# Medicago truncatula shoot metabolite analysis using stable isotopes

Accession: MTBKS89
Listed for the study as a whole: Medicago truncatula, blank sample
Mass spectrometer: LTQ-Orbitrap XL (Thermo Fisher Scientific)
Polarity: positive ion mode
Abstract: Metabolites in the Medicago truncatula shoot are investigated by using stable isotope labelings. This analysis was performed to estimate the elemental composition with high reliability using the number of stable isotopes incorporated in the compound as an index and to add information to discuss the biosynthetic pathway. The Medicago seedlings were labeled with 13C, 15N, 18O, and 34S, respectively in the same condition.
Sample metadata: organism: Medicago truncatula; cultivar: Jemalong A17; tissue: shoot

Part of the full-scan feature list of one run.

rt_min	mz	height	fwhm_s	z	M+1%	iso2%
35.84	1069.509	3.2e5	8	1	60	20
35.84	1069.612	2.2e5	25	1	58	36
35.91	1153.510	1.6e5	15	1	59	17
35.94	522.356	2.0e5	38	1	26	-
35.98	291.195	1.5e5	10	1	19	-
35.98	518.322	1.0e5	24	1	24	-
36.19	894.449	1.6e5	11	1	52	-
36.23	1027.511	3.4e5	11	1	59	20
36.23	877.422	2.4e5	11	1	43	-
36.42	294.264	2.4e5	17	1	15	-
36.42	302.305	1.8e5	11	1	19	-
36.42	173.154	1.1e5	17	-	-	-
36.45	266.233	6.0e5	17	1	14	-
36.51	659.364	4.8e5	10	1	36	7
36.51	497.311	4.0e5	10	1	25	-
36.51	353.269	2.0e5	10	1	23	-
36.51	105.070	1.6e5	7	-	-	-
36.53	699.356	4.8e5	12	1	38	6
36.53	358.164	3.4e5	12	2	36	-
36.53	515.322	1.5e5	10	1	30	-
36.56	233.580	5.7e5	10	2	28	-
36.56	165.076	3.8e5	10	1	6	-
36.56	285.133	3.4e5	10	1	18	-
36.56	425.136	2.9e5	15	1	23	11
36.56	105.070	2.6e5	8	-	-	-
36.56	811.309	2.4e5	10	1	48	10
36.56	489.227	2.2e5	8	1	31	-
36.56	267.123	2.1e5	11	1	17	-
36.56	369.170	2.1e5	10	1	23	-
36.56	406.154	1.8e5	8	2	60	-
36.56	474.249	1.8e5	13	1	23	-
36.56	242.586	1.6e5	10	2	33	-
36.56	222.072	1.4e5	10	2	25	-
36.56	471.133	1.3e5	11	1	36	-
36.56	487.244	1.1e5	15	1	32	-
36.58	281.102	1.9e5	11	1	13	-
36.58	121.065	1.2e5	11	-	-	-
36.67	1092.317	1.6e5	12	1	17	-
36.67	1092.067	1.1e5	11	2	83	-
36.73	1039.547	3.7e5	12	1	54	18
36.73	1053.563	2.5e5	13	1	64	22
36.77	551.410	1.5e5	20	1	41	-
36.85	184.003	1.0e5	321	-	-	-
36.88	258.279	2.2e5	12	1	16	-
36.92	617.770	1.4e5	23	2	69	-
36.96	425.378	1.2e5	19	1	32	-
37.08	128.396	4.6e5	9	-	-	-
37.12	549.080	1.1e5	11	-	-	-
37.15	1177.540	5.8e5	13	1	63	22
37.15	597.256	5.4e5	13	2	62	-
37.15	128.507	3.1e5	13	-	-	-
37.15	1193.505	2.1e5	13	1	58	22
37.15	1174.532	1.4e5	11	2	114	-
37.15	1156.060	1.3e5	23	1	34	-
37.15	128.619	1.1e5	13	-	-	-
37.23	694.401	5.2e5	11	1	35	8
37.23	1115.564	3.1e5	11	1	61	26
37.23	677.374	2.9e5	11	1	36	-
37.23	699.356	2.8e5	11	1	31	-
37.23	515.322	2.4e5	11	1	27	-
37.23	353.269	2.2e5	11	1	24	-
37.23	358.164	1.9e5	11	2	38	-
37.23	659.364	1.1e5	11	1	32	-
37.34	387.180	1.8e5	14	1	23	-
37.65	102.611	1.7e5	13	-	-	-
37.65	501.740	1.6e5	13	2	59	-
37.69	945.482	2.9e5	13	1	49	16
37.76	599.410	5.0e5	15	1	39	9
37.84	364.321	6.7e5	11	1	24	-
37.91	615.404	1.6e5	17	1	43	9
37.94	330.337	1.3e5	11	-	-	-
37.97	327.086	6.0e5	11	1	17	-
37.97	133.061	3.9e5	103	1	6	-
38.12	286.310	1.1e5	11	-	-	-
38.31	482.324	1.2e5	36	1	25	-
38.35	389.157	1.0e5	11	1	20	-
38.42	704.531	1.3e5	95	1	40	-
38.50	313.107	1.1e5	13	1	22	-
38.54	476.277	5.5e5	11	1	27	-
38.54	583.415	1.7e5	22	1	44	-
38.65	441.373	1.0e5	13	1	34	-
38.87	599.410	2.0e5	24	1	42	8
38.98	522.356	2.1e5	33	1	31	-
39.05	1059.574	2.0e5	13	1	61	22
39.16	409.383	1.4e5	11	1	33	-
39.35	257.190	1.3e5	15	1	17	-
39.35	183.186	1.1e5	17	1	15	-
39.38	215.158	5.1e5	13	1	11	5
39.38	199.181	3.6e5	15	1	12	-
39.38	231.153	2.4e5	13	1	14	-
39.42	662.439	6.1e5	35	1	37	7
39.42	133.061	3.7e5	439	-	-	-
39.49	275.201	2.4e5	15	1	17	-
39.52	366.337	1.5e5	8	1	24	-
39.56	520.267	1.1e5	15	1	31	-
39.59	435.251	1.3e5	70	-	-	-
40.04	372.347	1.0e5	11	1	20	-
40.25	102.034	2.9e5	281	-	-	-
40.28	343.266	2.9e5	118	1	22	-
40.28	771.627	1.1e5	281	-	-	-
40.28	383.259	1.0e5	26	1	22	-
40.31	288.253	2.7e5	13	1	19	-
40.31	278.639	1.1e5	13	2	26	-
40.34	332.331	1.2e5	9	-	-	-
40.41	258.624	1.5e5	12	2	25	-
40.41	500.275	1.2e5	12	-	-	-
40.44	1102.820	2.7e5	16	2	82	-
40.44	1102.570	2.3e5	14	2	130	-
40.47	1102.319	1.1e5	16	-	-	-
40.50	773.634	1.9e5	306	-	-	-
40.50	772.630	1.4e5	295	-	-	-
40.54	775.640	2.8e5	287	-	-	-
40.61	777.647	2.1e5	310	-	-	-
40.86	537.304	6.0e5	12	1	30	4
40.86	353.269	5.1e5	12	1	21	-
40.86	277.138	3.0e5	12	2	27	-
40.86	515.322	1.9e5	12	1	30	-
40.89	342.337	1.3e5	10	1	20	-
41.00	778.650	1.4e5	278	-	-	-
41.13	776.644	2.6e5	295	-	-	-
41.13	774.637	2.4e5	308	-	-	-
41.20	314.342	1.9e5	12	1	20	-
41.26	278.248	2.5e5	28	1	20	-
41.30	440.410	2.6e5	10	1	25	-
41.36	672.505	1.1e5	61	-	-	-
41.46	532.348	6.1e5	12	1	34	4
41.46	353.269	5.4e5	12	1	22	-
41.46	537.304	4.1e5	12	1	26	-
41.46	515.322	2.6e5	12	1	31	-
41.46	277.138	1.5e5	12	2	33	-
41.46	497.311	1.2e5	12	1	27	-
41.50	326.378	5.0e5	10	1	22	-
41.67	457.682	1.0e5	15	2	47	-
41.71	398.762	1.8e5	428	2	44	-
41.75	170.096	5.7e5	6	-	-	-
41.75	517.205	1.1e5	12	1	29	-
41.87	181.122	3.4e5	12	1	12	-
41.87	176.083	1.4e5	14	2	21	-
41.87	187.591	1.1e5	12	2	26	-
42.04	341.251	2.4e5	327	1	22	-
42.08	381.243	1.8e5	243	-	-	-
42.21	540.426	1.6e5	9	1	30	-
42.21	278.248	1.4e5	9	1	18	-
42.21	599.410	1.4e5	13	1	44	-
42.21	351.253	1.0e5	13	1	23	-
42.24	391.246	1.0e5	13	1	27	-
42.68	391.246	1.5e5	13	1	24	-
42.86	281.157	1.8e5	13	1	17	-
42.96	772.476	6.1e5	27	1	43	11
43.03	400.379	1.5e5	10	1	23	-
43.03	343.227	1.4e5	21	1	26	-
43.10	522.283	1.2e5	21	1	29	-
43.41	499.327	1.1e5	10	1	34	-
43.41	343.227	9.9e4	15	1	21	-
43.45	293.211	3.0e5	21	1	23	-
43.79	294.243	1.4e5	10	1	18	-
43.79	476.275	1.2e5	18	1	25	-
43.82	835.534	2.8e5	471	-	-	-
43.82	316.225	1.1e5	12	1	21	-
43.92	280.263	1.6e5	20	1	21	-
43.99	200.201	3.1e5	12	1	12	-
43.99	480.309	1.5e5	16	1	24	-
44.09	780.552	1.3e5	338	-	-	-
44.09	577.519	1.0e5	367	-	-	-
44.12	575.504	2.8e5	427	1	43	-
44.19	468.441	4.4e5	12	1	29	4
44.28	600.418	1.2e5	91	-	-	-
44.42	836.537	1.4e5	475	-	-	-
44.65	601.426	3.2e5	99	-	-	-
44.65	391.263	2.1e5	12	1	30	-
44.65	373.253	1.1e5	12	1	28	-
44.68	311.055	1.3e5	14	1	17	-
44.71	852.560	1.2e5	461	-	-	-
44.84	969.542	2.8e5	13	1	51	17
44.94	845.502	1.1e5	19	1	53	-
44.97	365.269	1.5e5	14	1	24	-
45.03	528.411	1.2e5	12	1	27	-
45.13	568.457	2.8e5	12	1	38	7
45.13	480.309	1.3e5	17	1	24	-
45.16	602.429	1.5e5	103	-	-	-
45.19	484.385	1.3e5	11	1	24	-
45.26	690.507	1.9e5	331	-	-	-
45.26	695.463	1.1e5	297	-	-	-
45.29	295.227	2.7e5	11	1	22	-
45.29	235.169	1.5e5	11	1	15	-
45.32	297.076	1.7e5	13	1	19	-
45.32	440.358	1.1e5	13	1	22	-
45.38	296.258	1.7e5	27	1	18	-
45.38	318.240	1.0e5	25	1	16	-
45.48	396.332	1.0e5	11	1	20	-
45.54	674.484	2.3e5	334	-	-	-
45.60	678.471	1.1e5	80	-	-	-
45.67	673.481	5.5e5	342	-	-	-
45.70	295.227	1.9e5	11	-	-	-
45.70	316.285	1.5e5	13	1	21	-
45.76	427.357	1.1e5	40	1	33	-
45.98	327.232	1.8e5	13	1	26	-
46.01	843.487	3.7e5	17	1	45	13
46.04	838.532	1.6e5	17	1	50	17
46.11	488.272	5.5e5	66	-	-	-
46.14	702.471	1.4e5	34	1	39	11
46.20	488.773	3.3e5	65	-	-	-
46.20	957.566	1.1e5	49	-	-	-
46.33	956.562	1.4e5	51	2	122	-
46.36	761.590	2.9e5	408	-	-	-
46.36	759.532	1.8e5	55	1	20	-
46.39	760.573	3.4e5	406	-	-	-
46.39	601.426	1.2e5	51	1	48	-
46.42	583.415	1.7e5	15	1	39	-
46.45	711.496	3.3e5	540	1	47	11
46.48	760.587	5.3e5	363	-	-	-
46.48	106.069	4.4e5	66	-	-	-
46.48	654.509	3.9e5	55	1	41	-
46.48	786.602	2.8e5	266	1	50	-
46.48	106.180	2.5e5	66	-	-	-
46.48	939.595	2.3e5	57	1	24	-
46.48	106.619	2.0e5	72	-	-	-
46.48	537.536	1.9e5	167	1	37	-
46.48	846.601	1.1e5	82	1	43	-
46.48	106.731	1.1e5	70	-	-	-
46.51	613.503	1.2e5	36	1	44	-
46.55	613.465	1.2e5	32	1	37	-
46.61	785.589	3.4e5	445	-	-	-
46.64	765.500	3.3e5	46	-	-	-
46.64	975.545	1.2e5	74	-	-	-
46.70	613.459	1.0e5	25	-	-	-
46.74	686.521	1.9e5	32	1	42	8
46.74	766.502	1.1e5	42	-	-	-
47.06	747.618	4.5e5	178	-	-	-
47.09	738.507	5.5e5	133	-	-	-
47.09	743.605	2.5e5	166	-	-	-
47.12	748.621	4.3e5	170	1	73	49
47.12	745.611	3.9e5	178	-	-	-
47.12	742.601	2.0e5	172	-	-	-
47.12	741.598	1.6e5	176	-	-	-
47.12	740.594	1.3e5	170	-	-	-
47.12	739.591	1.0e5	91	-	-	-
47.15	744.608	3.3e5	178	-	-	-
47.15	279.159	2.4e5	13	1	21	-
47.15	149.023	1.3e5	13	-	-	-
47.15	754.555	1.0e5	70	1	43	-
47.19	746.614	4.9e5	178	-	-	-
47.22	772.584	2.7e5	89	-	-	-
47.34	753.552	2.1e5	69	-	-	-
47.37	592.502	3.6e5	79	1	25	7
47.40	313.274	1.2e5	73	1	19	-
47.44	599.410	1.4e5	44	1	38	-
47.53	771.505	1.5e5	14	1	54	14
47.53	829.508	1.1e5	26	1	41	-
47.60	457.331	1.1e5	14	1	32	-
47.66	353.269	1.1e5	12	1	20	-
47.70	751.294	1.5e5	12	1	48	-
47.79	841.471	1.3e5	14	1	54	-
47.83	718.547	6.3e5	32	1	42	9
47.83	298.274	1.3e5	12	1	17	-
47.86	383.258	1.1e5	14	1	32	-
48.00	617.514	2.7e5	94	1	46	-
48.00	631.273	1.3e5	12	1	31	-
48.00	626.317	1.0e5	12	1	34	-
48.10	691.403	3.2e5	26	1	31	9
48.10	686.448	2.4e5	26	1	38	11
48.13	796.594	3.9e5	83	1	48	21
48.16	801.549	2.7e5	85	1	45	21
48.22	660.424	5.8e5	20	1	37	7
48.25	599.504	1.4e5	248	1	44	-
48.28	392.288	1.2e5	56	1	13	-
48.34	651.241	2.0e5	11	1	31	-
48.34	646.286	1.4e5	11	1	47	-
48.56	827.492	5.4e5	12	1	48	14
48.56	787.499	2.6e5	12	1	45	10
48.56	822.537	2.3e5	12	1	48	21
48.56	654.434	1.1e5	31	1	39	-
48.59	278.248	1.4e5	12	1	19	-
48.59	101.071	1.0e5	434	-	-	-
48.86	425.215	9.9e4	16	1	26	-
48.89	327.271	3.1e5	551	1	20	4
48.89	532.355	2.9e5	42	1	36	-
48.89	676.419	1.1e5	20	1	43	-
48.92	587.361	1.2e5	44	1	35	-
48.95	708.502	2.5e5	26	1	43	10
48.99	504.324	3.6e5	40	1	31	-
48.99	487.297	2.3e5	40	1	30	-
48.99	668.510	1.5e5	26	1	40	10
49.23	506.254	6.2e5	10	1	31	6
49.23	489.227	4.7e5	10	1	31	-
49.23	534.285	2.6e5	10	1	39	-
49.23	511.209	2.2e5	10	1	31	-
49.30	274.159	3.7e5	10	1	22	-
49.30	228.232	1.6e5	12	1	16	-
49.33	311.219	1.9e5	12	1	16	-
49.33	289.237	1.2e5	12	-	-	-
49.40	717.418	1.4e5	23	1	47	-
49.44	685.436	1.2e5	149	1	48	15
49.50	820.521	3.1e5	12	1	54	14
49.60	708.512	1.4e5	91	-	-	-
49.60	337.144	1.3e5	13	1	11	-
49.60	763.518	1.2e5	110	-	-	-
49.64	651.241	2.5e5	13	1	38	-
49.64	646.286	2.4e5	13	1	34	-
49.64	777.549	2.0e5	69	1	47	21
49.71	702.214	3.2e5	27	1	46	29
49.71	680.480	3.1e5	135	1	43	-
49.71	772.594	2.5e5	68	-	-	-
49.71	639.402	2.0e5	34	1	43	-
49.71	843.487	1.2e5	34	1	48	-
49.71	655.397	1.1e5	23	1	42	-
49.75	615.405	1.9e5	30	1	37	-
49.75	617.420	1.4e5	30	1	48	-
49.78	599.410	3.2e5	34	1	41	8
49.82	773.598	1.0e5	74	-	-	-
49.92	717.526	5.8e5	173	-	-	-
49.92	124.087	2.4e5	737	-	-	-
49.92	663.454	1.8e5	161	-	-	-
50.07	664.457	1.0e5	157	1	43	-
50.14	817.669	1.0e5	159	-	-	-
50.17	462.442	6.3e5	32	1	33	5
50.17	986.605	2.0e5	20	1	65	16
50.17	991.560	1.6e5	16	1	54	19
50.20	481.329	1.9e5	24	1	31	-
50.24	441.336	1.7e5	22	1	29	-
50.30	798.609	1.3e5	65	-	-	-
50.34	728.523	3.8e5	498	-	-	-
50.34	813.656	1.5e5	166	-	-	-
50.34	718.529	1.3e5	175	-	-	-
50.34	816.666	1.3e5	159	-	-	-
50.34	790.547	1.2e5	29	-	-	-
50.34	940.551	1.1e5	34	-	-	-
50.37	829.508	1.5e5	24	1	46	13
50.37	812.652	1.4e5	166	-	-	-
50.37	810.646	1.3e5	155	-	-	-
50.40	479.313	1.9e5	11	1	35	-
50.40	457.332	1.8e5	11	1	36	-
50.40	985.383	1.2e5	13	1	54	19
50.43	629.274	1.7e5	30	1	42	-
50.43	939.548	1.6e5	34	-	-	-
50.52	970.610	1.5e5	22	1	54	19
50.55	975.566	1.6e5	22	1	57	19
50.58	811.649	1.3e5	159	-	-	-
50.62	691.511	1.2e5	202	-	-	-
50.62	809.642	1.0e5	159	-	-	-
50.68	814.659	1.5e5	170	-	-	-
50.71	336.326	2.9e5	27	1	27	-
50.77	690.507	3.2e5	202	-	-	-
50.77	729.526	1.5e5	498	1	31	-
50.77	815.663	1.5e5	157	-	-	-
50.77	695.463	1.4e5	236	-	-	-
50.77	733.478	1.4e5	271	1	62	13
50.87	743.434	4.4e5	16	1	43	11
50.87	738.479	2.3e5	16	1	43	11
50.97	806.542	1.9e5	21	1	48	13
51.04	647.450	1.1e5	19	1	42	-
51.08	790.547	1.6e5	28	1	48	-
51.12	366.373	1.8e5	43	1	28	-
51.12	618.429	1.6e5	13	1	32	-
51.12	795.502	1.2e5	28	1	47	-
51.19	792.563	1.0e5	20	1	45	-
51.23	353.121	1.2e5	17	-	-	-
51.23	415.043	1.0e5	22	-	-	-
51.26	405.264	1.3e5	15	1	26	-
51.30	427.246	2.6e5	15	1	27	-
51.30	422.290	1.5e5	13	1	30	-
51.34	263.237	6.5e5	13	1	20	-
51.34	783.502	5.0e5	24	1	47	-
51.34	245.226	2.4e5	11	1	23	-
51.34	599.467	2.3e5	24	1	44	8
51.34	684.203	1.1e5	101	1	48	-
51.37	754.544	4.2e5	28	1	48	10
51.37	570.509	1.4e5	26	1	32	-
51.40	375.268	3.5e5	13	1	26	-
51.44	968.595	1.2e5	19	1	66	-
51.44	985.383	1.1e5	13	1	44	22
51.48	973.550	1.3e5	24	1	61	20
51.55	629.475	1.4e5	46	-	-	-
51.55	427.357	1.0e5	22	1	32	-
51.58	618.429	1.0e5	20	1	35	-
51.66	930.615	1.5e5	23	1	56	18
51.66	935.571	9.9e4	25	1	54	-
51.70	393.279	4.0e5	11	1	28	-
51.74	336.326	3.7e5	16	1	22	-
51.81	865.362	1.3e5	18	1	40	12
51.85	824.552	6.8e5	20	1	52	13
51.96	280.263	3.8e5	18	1	19	-
52.00	619.530	4.8e5	40	1	42	9
52.00	885.330	2.1e5	13	1	44	11
52.00	443.352	1.7e5	18	1	34	-
52.00	880.375	1.6e5	13	1	53	15
52.00	483.345	1.6e5	15	1	35	-
52.00	781.583	1.0e5	38	1	52	23
52.07	574.529	2.3e5	42	1	34	60
52.07	924.270	1.0e5	56	1	74	-
52.18	583.415	1.2e5	42	-	-	-
52.22	584.423	1.9e5	34	1	31	16
52.29	688.536	3.4e5	22	1	38	9
52.40	607.292	1.8e5	23	1	38	-
52.48	827.492	3.0e5	20	1	53	13
52.48	822.537	2.2e5	22	1	47	12
52.48	401.284	1.9e5	18	1	32	-
52.56	554.176	5.5e5	11	1	26	19
52.56	371.101	2.2e5	13	1	23	15
52.56	427.246	1.6e5	29	-	-	-
